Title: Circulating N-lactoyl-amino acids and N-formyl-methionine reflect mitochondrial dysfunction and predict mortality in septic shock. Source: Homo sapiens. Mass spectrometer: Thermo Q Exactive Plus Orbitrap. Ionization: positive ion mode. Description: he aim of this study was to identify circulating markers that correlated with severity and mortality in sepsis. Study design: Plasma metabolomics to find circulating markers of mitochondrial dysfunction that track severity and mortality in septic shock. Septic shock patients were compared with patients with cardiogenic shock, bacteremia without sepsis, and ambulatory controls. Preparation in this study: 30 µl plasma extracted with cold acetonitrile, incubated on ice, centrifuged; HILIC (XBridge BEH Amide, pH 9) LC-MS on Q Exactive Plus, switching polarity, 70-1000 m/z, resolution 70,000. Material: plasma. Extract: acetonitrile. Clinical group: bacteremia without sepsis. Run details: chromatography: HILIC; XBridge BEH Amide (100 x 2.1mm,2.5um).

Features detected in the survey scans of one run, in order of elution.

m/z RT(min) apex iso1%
506.360 1.88 2.1e5 -
584.258 1.88 1.3e5 -
303.123 1.88 1.2e5 -
173.071 1.88 1.1e5 -
115.050 1.88 1.1e5 -
145.076 1.88 9.8e4 -
259.079 1.88 9.6e4 -
876.798 1.88 8.7e4 69
392.279 1.88 8.6e4 -
552.402 1.88 8.2e4 -
494.361 1.88 7.7e4 -
503.036 1.88 7.7e4 -
207.059 1.88 7.4e4 -
300.142 1.88 6.3e4 -
189.026 1.88 6.0e4 -
412.305 1.88 6.0e4 -
760.640 1.88 5.9e4 -
592.469 1.88 5.5e4 -
846.666 1.88 5.2e4 -
723.540 1.88 5.0e4 -
141.066 1.88 4.4e4 -
218.092 1.90 4.4e5 13
123.055 1.90 4.1e5 -
347.133 1.90 2.1e5 21
581.238 1.90 1.4e5 -
267.052 1.90 8.9e4 -
271.079 1.90 8.8e4 -
227.059 1.90 8.2e4 -
901.803 1.90 7.7e4 -
197.001 1.90 7.5e4 -
287.131 1.90 7.5e4 -
198.033 1.90 5.6e4 -
199.144 1.90 4.3e4 -
178.090 1.92 1.4e5 -
146.980 1.92 5.1e4 -
302.244 1.92 3.9e4 -
102.091 1.94 3.6e5 -
262.159 1.94 2.4e5 24
133.101 1.94 1.1e5 -
227.139 1.94 6.1e4 -
175.087 1.96 9.8e5 11
158.060 1.96 1.1e5 -
87.398 1.96 9.6e4 -
227.175 1.96 6.5e4 -
626.392 1.96 6.0e4 -
188.128 1.96 5.9e4 -
184.170 1.96 5.5e4 -
124.059 1.96 5.1e4 -
145.097 1.96 5.1e4 -
313.153 1.96 4.8e4 -
561.315 1.96 4.3e4 -
195.123 1.98 5.3e5 -
300.202 1.98 4.5e5 17
256.175 1.98 3.2e5 -
562.327 1.98 2.5e5 33
344.228 1.98 2.4e5 -
142.086 1.98 2.0e5 -
388.254 1.98 1.3e5 -
582.295 1.98 1.2e5 -
215.110 1.98 5.1e4 -
239.149 2.00 8.1e5 13
216.069 2.00 3.7e5 -
174.112 2.00 2.6e5 -
162.112 2.00 2.1e5 -
165.066 2.00 1.1e5 -
566.321 2.02 5.4e5 32
283.175 2.02 1.9e5 -
590.322 2.02 1.5e5 -
169.035 2.02 8.9e4 -
432.280 2.02 8.1e4 -
228.232 2.02 7.3e4 -
89.060 2.02 6.9e4 -
208.114 2.02 6.4e4 -
490.356 2.02 5.4e4 -
243.055 2.02 5.2e4 -
81.053 2.02 4.9e4 -
86.096 2.04 2.7e5 -
72.081 2.04 2.2e5 -
185.119 2.04 1.6e5 -
199.180 2.04 7.1e4 -
476.307 2.04 5.2e4 -
151.096 2.06 5.5e5 10
168.123 2.06 1.5e5 -
230.186 2.06 1.4e5 -
173.078 2.06 1.0e5 -
332.106 2.06 7.4e4 -
129.052 2.06 7.2e4 -
167.118 2.06 6.3e4 -
329.316 2.06 4.8e4 -
105.037 2.06 4.5e4 -
903.818 2.06 3.8e4 -
243.181 2.08 7.9e5 11
207.110 2.08 5.9e5 -
125.107 2.08 5.0e5 8
904.590 2.08 3.4e5 59
211.144 2.08 2.4e5 -
226.180 2.08 2.4e5 -
184.097 2.08 2.4e5 -
79.021 2.08 1.8e5 -
627.534 2.08 1.7e5 -
339.227 2.08 1.7e5 -
223.084 2.08 1.2e5 -
302.215 2.08 9.0e4 -
357.279 2.08 8.7e4 -
98.060 2.08 8.2e4 -
78.173 2.08 7.5e4 -
155.081 2.08 6.8e4 -
405.157 2.08 6.3e4 -
137.063 2.08 5.1e4 -
72.044 2.08 4.5e4 -
71.072 2.08 4.1e4 -
143.118 2.10 2.6e5 -
186.126 2.10 1.7e5 -
173.128 2.10 1.6e5 -
414.336 2.10 5.3e4 -
147.055 2.10 4.4e4 -
171.114 2.10 4.4e4 -
200.128 2.10 4.2e4 -
104.071 2.12 3.4e5 -
244.191 2.12 2.9e5 -
86.096 2.12 2.0e5 -
478.328 2.12 1.9e5 48
468.244 2.12 1.8e5 27
356.279 2.12 1.8e5 -
91.054 2.12 1.6e5 -
410.326 2.12 1.4e5 -
138.091 2.12 1.0e5 -
172.072 2.12 7.9e4 -
286.122 2.12 7.4e4 -
603.535 2.12 7.1e4 -
250.093 2.12 5.8e4 -
780.455 2.12 4.8e4 -
148.039 2.12 4.6e4 -
124.897 2.12 4.4e4 -
126.895 2.12 4.2e4 -
376.096 2.14 1.5e5 -
880.589 2.14 1.0e5 -
205.086 2.14 9.7e4 -
314.147 2.14 8.5e4 -
473.199 2.14 4.8e4 -
166.086 2.14 4.8e4 -
878.572 2.14 3.8e4 -
480.345 2.16 1.1e6 30
547.358 2.16 9.5e5 -
230.084 2.16 7.6e5 -
550.387 2.16 3.6e5 34
75.055 2.16 3.0e5 -
571.358 2.16 2.4e5 -
352.165 2.16 1.3e5 -
167.094 2.16 1.0e5 -
526.333 2.16 7.8e4 -
130.083 2.16 7.5e4 -
575.504 2.16 7.0e4 -
243.134 2.16 6.9e4 -
130.587 2.16 6.3e4 -
327.008 2.16 6.1e4 -
307.202 2.16 5.5e4 -
760.639 2.16 5.2e4 -
167.081 2.16 4.6e4 -
191.081 2.16 4.4e4 -
217.107 2.16 4.3e4 -
81.070 2.16 4.2e4 -
340.248 2.18 3.1e5 -
572.371 2.18 2.7e5 36
330.264 2.18 1.3e5 -
278.154 2.18 1.3e5 -
504.344 2.18 1.0e5 -
256.263 2.18 7.2e4 -
93.021 2.18 6.0e4 -
194.103 2.18 5.8e4 -
344.269 2.18 5.3e4 -
97.076 2.18 4.7e4 -
110.060 2.18 4.5e4 -
140.011 2.18 4.0e4 -
164.074 2.20 1.2e5 -
167.074 2.20 9.9e4 -
495.960 2.20 8.3e4 -
414.321 2.20 6.4e4 -
484.366 2.20 6.1e4 -
570.356 2.22 7.0e5 -
130.159 2.22 5.5e5 -
508.340 2.22 5.5e5 32
496.370 2.22 4.7e5 32
548.372 2.22 4.6e5 31
522.396 2.22 2.3e5 26
520.372 2.22 2.1e5 -
154.063 2.22 1.9e5 -
522.388 2.22 1.6e5 -
153.071 2.22 1.4e5 -
496.410 2.22 1.2e5 -
464.313 2.22 9.8e4 -
538.386 2.22 9.2e4 -
490.367 2.22 8.5e4 -
502.423 2.22 8.3e4 -
537.374 2.22 7.1e4 -
157.975 2.22 6.8e4 -
116.107 2.22 6.7e4 -
185.077 2.22 5.9e4 -
226.107 2.22 5.4e4 -
194.092 2.22 5.1e4 -
141.066 2.22 4.6e4 -
123.047 2.22 4.6e4 -
511.393 2.22 4.5e4 -
86.096 2.24 2.5e5 -
496.712 2.24 9.5e4 -
496.216 2.24 7.9e4 -
341.252 2.24 6.8e4 -
251.128 2.24 5.8e4 -
85.028 2.24 5.6e4 -
166.062 2.24 4.6e4 -
136.039 2.26 7.0e5 -
602.392 2.26 2.4e5 37
438.297 2.26 1.6e5 28
81.045 2.26 1.3e5 -
507.365 2.26 1.1e5 -
496.467 2.26 1.0e5 -
399.155 2.26 7.4e4 -
71.072 2.26 5.1e4 -
520.742 2.26 3.8e4 -
328.248 2.28 6.5e5 23
527.379 2.28 2.2e5 -
560.311 2.28 2.2e5 -
528.309 2.28 2.0e5 43
416.316 2.28 2.0e5 -
301.285 2.28 1.4e5 -
131.162 2.28 7.0e4 -
506.325 2.28 7.0e4 -
279.102 2.28 4.3e4 -
118.086 2.30 6.8e5 -
580.409 2.30 5.2e5 35
582.423 2.30 4.2e5 35
125.000 2.30 2.7e5 -
124.083 2.30 1.9e5 -
128.071 2.30 1.0e5 -
437.148 2.30 9.1e4 -
530.322 2.30 6.3e4 -
392.287 2.30 6.2e4 -
130.065 2.30 5.3e4 -
124.334 2.30 5.1e4 -
124.997 2.30 4.7e4 -
94.065 2.30 4.5e4 -
81.053 2.30 3.9e4 -
508.376 2.32 9.5e5 30
578.392 2.32 7.9e5 29
317.251 2.32 7.3e5 15
160.097 2.32 4.9e5 -
104.107 2.32 4.2e5 -
169.097 2.32 3.9e5 13
386.290 2.32 3.5e5 23
989.656 2.32 1.5e5 93
552.377 2.32 1.3e5 -
241.093 2.32 1.0e5 -
532.338 2.32 1.0e5 -
412.305 2.32 9.5e4 -
228.159 2.32 7.5e4 -
997.622 2.32 6.8e4 81
973.624 2.32 6.8e4 -
977.652 2.32 5.8e4 -
975.637 2.32 5.5e4 -
759.635 2.32 4.0e4 -
172.152 2.34 5.2e4 -
110.184 2.34 5.0e4 -
176.139 2.34 4.6e4 -
154.050 2.36 6.4e5 -
127.087 2.36 3.5e5 12
558.295 2.36 3.4e5 28
259.176 2.36 3.4e5 15
177.066 2.36 3.2e5 11
124.076 2.36 1.7e5 -
495.971 2.36 1.0e5 -
496.718 2.36 8.0e4 -
230.140 2.36 7.7e4 -
108.044 2.36 6.5e4 -
416.336 2.36 5.3e4 -
116.071 2.38 5.4e5 -
316.240 2.38 1.2e5 -
123.092 2.38 8.4e4 -
492.308 2.38 8.0e4 -
777.986 2.38 6.7e4 -
89.071 2.38 4.8e4 -
218.150 2.38 4.7e4 -
466.292 2.38 3.8e4 -
130.086 2.40 8.1e5 8
483.327 2.40 4.5e5 22
72.081 2.40 2.0e5 -
86.096 2.40 1.9e5 -
151.061 2.40 1.3e5 -
99.092 2.40 9.3e4 -
574.317 2.40 9.3e4 -
279.170 2.40 8.0e4 -
119.086 2.40 7.9e4 -
765.989 2.40 7.6e4 -
168.113 2.40 7.6e4 -
141.102 2.40 6.2e4 -
85.028 2.40 5.7e4 -
178.035 2.40 5.5e4 -
147.076 2.40 5.2e4 -
246.181 2.40 4.4e4 -
212.164 2.40 4.3e4 -
152.071 2.40 4.2e4 -
230.084 2.42 1.1e6 11
325.191 2.42 1.0e6 23
160.097 2.42 9.2e5 8
482.360 2.42 9.2e5 32
175.048 2.42 7.2e5 -
516.306 2.42 5.5e5 31
80.049 2.42 4.1e5 -
360.101 2.42 3.2e5 16
504.308 2.42 2.4e5 32
524.275 2.42 1.8e5 32
448.306 2.42 1.6e5 29
144.982 2.42 1.3e5 -
341.186 2.42 9.5e4 23
548.275 2.42 9.4e4 -
274.183 2.42 8.1e4 -
540.305 2.42 7.8e4 -
194.081 2.42 7.2e4 -
143.081 2.42 7.1e4 -
417.319 2.42 5.9e4 -
115.087 2.42 5.9e4 -
658.286 2.42 5.1e4 -
576.280 2.42 4.7e4 -
364.142 2.42 3.8e4 -
176.070 2.42 3.8e4 -
118.086 2.44 6.8e5 -
228.069 2.44 3.0e5 10
302.232 2.44 2.7e5 21
212.074 2.44 2.5e5 -
170.079 2.44 2.3e5 -
246.079 2.44 2.1e5 15
129.066 2.44 2.1e5 -
540.365 2.44 2.0e5 36
452.277 2.44 1.9e5 21
84.044 2.44 1.7e5 -
106.086 2.44 1.7e5 -
532.280 2.44 1.7e5 21
134.081 2.44 1.6e5 -
104.992 2.44 1.4e5 -
338.232 2.44 1.4e5 -
384.274 2.44 1.2e5 24
142.086 2.44 1.0e5 -
251.077 2.44 7.5e4 -
157.097 2.44 7.4e4 -
388.306 2.44 7.3e4 -
112.051 2.44 6.7e4 -
504.341 2.44 6.5e4 -
95.024 2.44 5.9e4 -
191.022 2.44 5.4e4 -
137.046 2.44 5.1e4 -
603.298 2.44 5.0e4 -
538.350 2.44 3.8e4 -
109.032 2.46 2.3e5 -
145.097 2.46 2.2e5 -
168.066 2.46 6.4e4 -
223.105 2.48 1.4e5 -
358.147 2.48 4.2e4 -
141.004 2.48 4.1e4 -
500.275 2.51 3.0e5 26
284.139 2.51 1.7e5 16
490.291 2.51 1.4e5 27
182.079 2.51 1.0e5 -
167.056 2.51 7.6e4 -
516.249 2.51 5.1e4 -
506.264 2.51 4.4e4 -
315.148 2.51 4.2e4 -
168.102 2.51 4.0e4 -
476.276 2.53 2.1e5 27
252.066 2.53 1.1e5 -
267.128 2.53 5.9e4 -
375.098 2.53 4.7e4 -
167.079 2.55 5.4e5 7
312.217 2.55 4.4e5 -
268.061 2.55 4.6e4 -
172.040 2.57 9.4e5 8
336.216 2.57 4.6e4 -
231.084 2.57 4.5e4 -
170.025 2.57 4.2e4 -
183.053 2.57 4.0e4 -
111.020 2.57 3.9e4 -
162.986 2.57 3.8e4 -
356.243 2.57 3.8e4 -
102.066 2.59 3.4e5 4
140.068 2.59 1.1e5 -
265.116 2.59 7.3e4 -
86.060 2.61 4.6e5 5
188.014 2.61 9.1e4 -
237.038 2.61 7.1e4 -
85.028 2.61 5.9e4 -
234.043 2.61 5.2e4 -
191.017 2.61 3.8e4 -
221.065 2.63 2.0e5 -
180.088 2.63 3.9e4 -
150.058 2.65 3.8e5 -
199.083 2.65 3.0e5 -
113.071 2.65 7.4e4 -
291.252 2.65 5.3e4 -
211.119 2.67 7.2e4 -
208.111 2.67 5.5e4 -
90.037 2.67 4.2e4 -
116.071 2.70 3.5e5 -
